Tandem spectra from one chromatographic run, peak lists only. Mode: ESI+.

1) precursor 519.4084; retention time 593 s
strong (>30%): 519.409 517.384
medium (5-30%): 516.385 357.286 262.255 475.354
weak (<5%): 474.402 153.005 133.103

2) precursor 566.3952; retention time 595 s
strong (>30%): 566.396
medium (5-30%): 563.437 252.238 280.265 564.436 294.283 95.086 117.092 279.154
weak (<5%): 298.276 109.101 467.318 563.380 121.106 204.093 81.073 315.166 97.104 264.267 409.275 351.733 463.349

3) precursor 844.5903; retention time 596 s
strong (>30%): 844.589
weak (<5%): 841.647 842.607 505.337 783.197 389.251 841.549

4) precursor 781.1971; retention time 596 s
strong (>30%): 781.196
medium (5-30%): 355.073
weak (<5%): 357.073 356.073 223.066 779.557 431.090 778.570 358.072 371.105 777.559 372.106 184.076 281.050 432.088 285.014 282.058 299.062 300.065 430.096 609.465 283.053

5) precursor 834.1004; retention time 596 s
strong (>30%): 831.626
medium (5-30%): 505.339 679.466 621.426 447.300 563.385 117.093 175.135 737.506 389.256 186.127 795.554 115.077 233.180 157.105 157.124 313.204 680.476 445.286 796.553 564.385 622.427

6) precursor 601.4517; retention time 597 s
strong (>30%): 317.176 601.449
medium (5-30%): 318.179 598.481 599.439

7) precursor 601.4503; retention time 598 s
strong (>30%): 317.176 601.449
medium (5-30%): 318.179 315.160 598.481

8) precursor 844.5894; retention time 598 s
strong (>30%): 844.589
weak (<5%): 365.138 841.652 499.349 841.602 563.384 842.671

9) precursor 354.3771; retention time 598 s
strong (>30%): 354.375
medium (5-30%): 88.077

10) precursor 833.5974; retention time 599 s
strong (>30%): 831.625 389.255 563.379 505.338 447.300 621.423 175.135 117.093 737.505
medium (5-30%): 679.464 186.126 795.549 233.177 157.123 680.468 830.572 622.429 115.077 157.105 313.204 448.302 506.344

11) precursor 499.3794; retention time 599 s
strong (>30%): 499.380 215.107
medium (5-30%): 216.109
weak (<5%): 307.260 497.361

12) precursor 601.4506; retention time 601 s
strong (>30%): 411.366 317.176 412.370
medium (5-30%): 601.449 318.179 413.373

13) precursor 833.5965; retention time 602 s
strong (>30%): 831.624 447.297 505.338 563.381 117.092 679.465
medium (5-30%): 389.254 621.425 175.134 830.071 795.554 186.127 411.366 737.511 233.177 331.213 564.384 830.569 115.076 157.105 622.427 157.123

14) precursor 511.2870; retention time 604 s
strong (>30%): 142.940
medium (5-30%): 264.271 509.418 250.253 265.276
weak (<5%): 282.281

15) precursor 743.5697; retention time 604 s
strong (>30%): 743.570
weak (<5%): 741.581 740.577 281.049 589.449 741.492 282.056 299.064 341.021 147.066 411.370 307.152 307.265 741.433 485.292 95.086 228.202 433.233 739.562 289.141

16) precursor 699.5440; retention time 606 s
strong (>30%): 699.542
weak (<5%): 417.229 697.558 696.555 697.479 415.214 355.072 261.146 227.200 419.241

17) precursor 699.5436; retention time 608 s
strong (>30%): 699.543
weak (<5%): 417.227 697.565 696.548 415.211 395.367 418.240 697.467 167.109 499.368 396.373 696.497 347.186 401.236 459.391

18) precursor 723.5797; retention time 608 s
strong (>30%): 723.579
medium (5-30%): 721.566
weak (<5%): 227.202 142.940 307.265 264.847 164.923 262.251 720.532 99.084 720.606 395.378

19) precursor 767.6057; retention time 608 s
strong (>30%): 767.607
medium (5-30%): 765.589
weak (<5%): 764.584 262.260 411.365 745.506

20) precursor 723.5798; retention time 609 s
strong (>30%): 723.580
medium (5-30%): 721.559
weak (<5%): 227.204 207.138 142.939 720.547 307.267 395.374 184.075 211.092 99.079 721.363 264.848 511.289

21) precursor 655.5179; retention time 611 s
strong (>30%): 655.518
weak (<5%): 653.534 280.267 308.262 395.298 145.064 411.370 653.440 375.221 326.276 251.237 162.909 281.267

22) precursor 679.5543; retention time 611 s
strong (>30%): 679.554
medium (5-30%): 677.521 365.140
weak (<5%): 142.941 227.202 676.521 337.107 228.205 307.268 664.634 676.484 392.257 659.498 590.473 366.142 435.284 391.251 262.255 591.496 264.850 167.106 338.108

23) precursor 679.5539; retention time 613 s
strong (>30%): 679.553
medium (5-30%): 677.519
weak (<5%): 365.139 142.940 337.109 227.201 676.505 435.285 307.265 392.250 664.625 366.141 128.030 228.205 590.478 262.254 264.847 298.276 280.263 591.488 391.247 399.226

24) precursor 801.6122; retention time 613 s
strong (>30%): 801.613
weak (<5%): 799.601 798.619 799.542 745.174

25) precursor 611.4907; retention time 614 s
strong (>30%): 611.489
medium (5-30%): 411.365 609.345
weak (<5%): 412.369 317.175 609.506 164.922 608.494 608.331 609.265 355.067

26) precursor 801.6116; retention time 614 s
strong (>30%): 801.611
weak (<5%): 799.583 227.201 799.541 798.623

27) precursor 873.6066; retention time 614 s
strong (>30%): 873.607
weak (<5%): 871.630 621.425 389.258

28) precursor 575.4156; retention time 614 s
strong (>30%): 261.148 573.454
medium (5-30%): 575.420 262.151 108.088
weak (<5%): 447.296

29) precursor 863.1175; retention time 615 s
strong (>30%): 447.295 389.255 505.338 563.381 117.092 737.502 679.464 621.423 795.548 233.177 175.135 157.124 186.125 331.212 157.105 853.604 859.587 448.297 506.340 115.077 738.511
medium (5-30%): 313.202

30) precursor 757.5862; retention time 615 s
strong (>30%): 757.586
weak (<5%): 755.593 754.601 411.372

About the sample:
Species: Homo sapiens
Instrument: maXis
Preparation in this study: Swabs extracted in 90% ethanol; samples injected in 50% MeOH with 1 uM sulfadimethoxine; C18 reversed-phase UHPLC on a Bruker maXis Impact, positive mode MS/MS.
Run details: method: C18 RP-UHPLC, positive, Bruker maXis Impact; material: rectal swab; treatment: before probiotic supplement; clinical group: pregnant
Study: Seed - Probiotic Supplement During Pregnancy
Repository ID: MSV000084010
